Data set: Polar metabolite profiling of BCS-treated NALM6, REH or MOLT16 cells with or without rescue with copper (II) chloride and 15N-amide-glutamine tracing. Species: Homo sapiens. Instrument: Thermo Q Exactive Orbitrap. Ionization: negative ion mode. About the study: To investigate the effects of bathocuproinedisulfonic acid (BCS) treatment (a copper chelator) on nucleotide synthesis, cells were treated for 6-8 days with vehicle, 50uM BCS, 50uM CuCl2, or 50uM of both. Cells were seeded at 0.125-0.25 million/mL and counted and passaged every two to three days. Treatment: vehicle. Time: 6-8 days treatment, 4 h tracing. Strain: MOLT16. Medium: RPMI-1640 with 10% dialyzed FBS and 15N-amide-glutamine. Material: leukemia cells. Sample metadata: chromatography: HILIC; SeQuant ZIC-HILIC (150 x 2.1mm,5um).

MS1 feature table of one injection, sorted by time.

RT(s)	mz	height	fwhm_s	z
836	159.529	3.0e5	14	2
837	364.027	3.2e5	14	1
839	217.036	1.5e5	23	-
841	335.063	4.7e5	18	-
842	424.055	2.5e5	17	1
842	273.062	1.7e5	18	-
843	275.042	1.6e5	19	-
844	145.100	1.4e5	23	-
845	153.114	2.2e5	21	-
864	87.009	4.8e5	286	-
867	347.027	1.1e6	18	1
876	205.096	2.5e5	23	-
876	301.051	1.7e5	28	-
877	131.084	1.4e6	23	1
877	135.032	9.4e5	32	-
877	178.061	4.0e5	24	-
877	369.199	3.1e5	15	1
878	379.207	1.8e5	15	1
879	183.114	1.7e6	24	-
879	195.088	7.5e5	26	-
879	138.095	3.3e5	21	-
880	235.080	3.1e5	26	-
886	116.930	3.8e5	41	-
888	194.907	3.6e5	41	-
892	257.982	4.1e5	6	1
895	254.983	3.1e5	14	-
898	147.032	7.0e5	8	-
898	170.011	2.4e5	135	-
906	257.982	3.3e5	4	1
906	214.001	7.1e5	126	1
928	257.982	1.4e6	3	1
928	135.032	1.2e6	35	-
928	364.992	3.2e5	3	1
928	138.988	2.2e5	6	-
928	384.004	2.0e5	15	-
928	416.948	1.9e5	3	-
928	141.021	1.8e5	19	-
928	276.988	1.6e5	168	1
932	320.896	1.6e5	231	-
935	298.914	1.8e5	229	-
940	172.959	1.4e6	277	-
940	154.949	5.6e5	275	-
943	213.983	1.1e6	32	1
946	127.005	3.3e5	23	-
946	378.989	1.6e5	18	1
949	432.943	1.8e5	20	1
960	198.956	1.8e5	318	-
962	141.003	2.1e5	20	-
962	335.009	2.0e5	22	-
966	258.922	3.3e5	292	-
969	444.949	1.5e5	22	1
991	363.978	3.7e5	19	-
1006	381.989	2.3e5	19	-
1036	232.926	2.8e5	174	-
1037	406.903	2.6e5	194	-
1048	328.926	4.2e5	214	-
1076	314.887	2.3e5	193	-
1079	154.961	1.7e5	202	-
1081	250.949	3.0e5	209	-
1082	172.972	2.1e5	202	-
1105	180.960	2.2e5	198	-
1105	254.920	1.9e5	147	-
1110	354.879	1.4e5	131	-
1110	365.994	2.9e5	22	1
1116	246.931	2.0e5	85	-
1117	376.862	1.6e5	65	-
1118	244.907	2.2e5	71	-
1118	204.914	2.0e5	230	-
1120	310.878	2.1e5	35	-
1122	350.871	1.7e5	17	-
1124	94.993	4.4e5	183	-
1125	384.877	1.9e5	6	-
1127	144.977	8.4e5	8	-
1127	80.012	5.3e5	6	-
1127	120.974	2.1e5	73	-
1131	80.012	1.5e6	6	-
1131	767.747	1.8e5	9	-
1131	852.716	1.7e5	7	-
1133	200.959	1.7e5	18	-
1133	838.392	1.6e5	10	-
1134	188.949	1.8e5	6	-
1134	213.080	1.4e5	373	-
1136	99.008	3.3e5	6	-
1136	228.839	2.6e5	5	-
1136	825.061	2.3e5	10	-
1136	229.021	1.8e5	6	-
1137	163.016	3.9e5	9	-
1137	860.381	3.2e5	12	-
1137	123.005	1.8e5	9	-
1137	188.957	1.7e5	6	-
1137	189.009	1.6e5	7	-
1137	102.991	1.5e5	9	-
1137	790.074	1.5e5	10	-
1139	79.865	2.3e5	6	-
1139	416.948	2.0e5	17	-
1139	333.899	1.9e5	6	-
1139	185.973	1.6e5	7	-
1140	270.943	2.1e6	26	1
1140	343.897	4.5e5	18	-
1140	99.009	3.5e5	6	-
